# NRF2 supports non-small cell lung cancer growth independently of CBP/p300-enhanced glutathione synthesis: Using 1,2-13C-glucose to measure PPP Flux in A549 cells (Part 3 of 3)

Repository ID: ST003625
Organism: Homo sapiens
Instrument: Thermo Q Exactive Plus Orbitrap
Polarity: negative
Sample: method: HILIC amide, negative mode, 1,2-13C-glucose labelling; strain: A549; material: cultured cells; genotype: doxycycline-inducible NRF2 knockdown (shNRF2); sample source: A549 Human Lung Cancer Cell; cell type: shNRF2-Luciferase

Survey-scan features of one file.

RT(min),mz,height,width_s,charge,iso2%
12.52,91.030,7.5e5,2,-,-
12.53,116.927,1.4e6,36,-,-
12.53,89.023,1.7e6,2,-,-
12.54,91.030,7.9e5,3,-,-
12.54,119.034,5.8e5,2,-,-
12.55,96.968,1.3e6,3,-,-
12.55,121.028,4.7e5,47,-,-
12.56,82.953,4.5e6,2,-,-
12.56,61.987,3.0e6,11,-,-
12.57,88.039,1.2e6,1,-,-
12.57,96.968,1.4e6,1,-,-
12.57,119.034,6.2e5,1,-,-
12.58,82.953,4.6e6,2,-,-
12.58,116.927,1.3e6,3,-,-
12.58,88.039,1.3e6,2,-,-
12.58,82.953,4.4e6,1,-,-
12.60,119.034,6.1e5,1,-,-
12.61,127.000,1.4e6,2,-,-
12.61,89.023,1.7e6,4,-,-
12.61,84.950,1.7e6,4,-,-
12.62,88.039,1.3e6,1,-,-
12.63,82.953,4.3e6,2,-,-
12.64,84.950,1.7e6,2,-,-
12.66,88.039,1.3e6,3,-,-
12.66,116.971,5.6e5,34,-,-
12.67,89.023,1.8e6,4,-,-
12.67,82.953,4.7e6,3,-,-
12.68,88.039,1.3e6,2,-,-
12.68,84.950,1.7e6,2,-,-
12.69,82.953,4.6e6,2,-,-
12.70,89.023,1.8e6,2,-,-
12.71,88.039,1.2e6,4,-,-
12.71,84.950,1.7e6,2,-,-
12.71,127.000,1.6e6,1,-,-
12.72,82.953,4.7e6,2,-,-
12.74,61.017,5.1e6,2,-,-
12.75,127.000,1.8e6,5,-,-
12.75,84.950,1.6e6,1,-,-
12.75,96.968,1.4e6,1,-,-
12.76,92.927,3.8e5,16,-,-
12.77,82.953,4.9e6,2,-,-
12.79,89.023,2.0e6,5,-,-
12.80,61.987,3.2e6,4,-,-
12.80,127.000,1.6e6,1,-,-
12.80,91.030,9.3e5,6,-,-
12.80,119.034,7.8e5,13,-,-
12.81,116.928,1.4e6,1,-,-
12.81,127.000,1.6e6,3,-,-
12.82,89.023,1.9e6,2,-,-
12.82,84.950,1.9e6,4,-,-
12.84,84.950,2.1e6,6,-,-
12.84,96.968,1.5e6,11,-,-
12.84,119.034,8.1e5,3,-,-
12.86,311.169,7.3e5,3,-,-
12.87,89.023,1.9e6,2,-,-
12.87,325.185,9.2e5,3,1,9
12.87,127.000,1.4e6,6,-,-
12.88,339.200,6.1e5,3,1,-
12.88,116.971,4.1e5,7,-,-
12.89,256.236,6.6e5,4,1,-
12.89,346.260,4.8e5,4,1,-
12.91,61.987,3.5e6,6,-,-
12.91,123.901,1.3e6,5,-,-
12.93,283.264,4.2e6,5,1,2
12.93,119.034,8.0e5,6,-,-
12.93,73.028,6.3e5,27,-,-
12.94,61.987,3.8e6,2,-,-
12.96,61.987,3.8e6,1,-,-
12.98,61.987,4.1e6,2,-,-
